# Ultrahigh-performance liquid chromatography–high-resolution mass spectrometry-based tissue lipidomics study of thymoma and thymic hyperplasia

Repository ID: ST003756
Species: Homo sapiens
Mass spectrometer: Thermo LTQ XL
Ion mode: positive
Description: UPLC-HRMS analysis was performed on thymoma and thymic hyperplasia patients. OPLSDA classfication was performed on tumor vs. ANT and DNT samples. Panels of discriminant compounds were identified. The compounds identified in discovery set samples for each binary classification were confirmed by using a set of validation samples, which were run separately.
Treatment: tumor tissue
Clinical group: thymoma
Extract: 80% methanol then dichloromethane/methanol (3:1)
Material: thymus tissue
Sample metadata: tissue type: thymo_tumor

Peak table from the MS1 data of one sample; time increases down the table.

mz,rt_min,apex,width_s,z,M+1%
397.341,1.30,3.4e4,7,1,19
437.372,1.30,2.8e4,6,1,41
464.308,1.30,1.9e4,9,1,32
1007.605,1.30,1.9e4,7,1,46
353.265,1.30,1.5e4,6,-,-
625.530,1.30,1.4e4,6,-,-
828.535,1.32,3.5e4,10,1,46
417.321,1.32,3.3e4,7,1,21
408.307,1.32,1.6e4,6,-,-
520.278,1.32,1.5e4,6,-,-
502.308,1.32,1.4e4,9,-,-
636.384,1.32,1.2e4,6,-,-
688.452,1.33,3.8e4,7,1,41
482.310,1.33,3.5e4,7,-,-
482.335,1.33,3.4e4,8,1,33
707.500,1.33,1.5e4,4,1,35
424.281,1.33,1.1e4,6,-,-
429.368,1.35,1.1e5,5,1,14
664.453,1.35,6.5e4,8,1,42
296.294,1.35,2.3e4,9,-,-
244.190,1.35,2.2e4,6,-,-
622.368,1.35,1.5e4,5,-,-
534.353,1.36,2.8e4,10,-,-
608.389,1.36,2.4e4,7,-,-
395.326,1.38,2.3e4,5,-,-
502.279,1.38,1.1e4,6,-,-
455.383,1.40,4.2e4,7,1,18
508.373,1.40,2.5e4,9,-,-
266.284,1.40,1.6e4,7,-,-
690.468,1.40,1.2e4,11,1,37
830.551,1.41,3.3e4,39,1,45
847.549,1.41,1.9e4,14,-,-
646.405,1.43,2.2e4,7,1,28
295.274,1.43,1.2e4,7,-,-
678.468,1.44,8.1e4,8,1,35
656.224,1.44,2.7e4,6,1,26
872.561,1.44,1.8e4,42,-,-
864.520,1.44,1.5e4,36,-,-
854.550,1.44,1.3e4,15,1,38
907.570,1.44,1.1e4,29,-,-
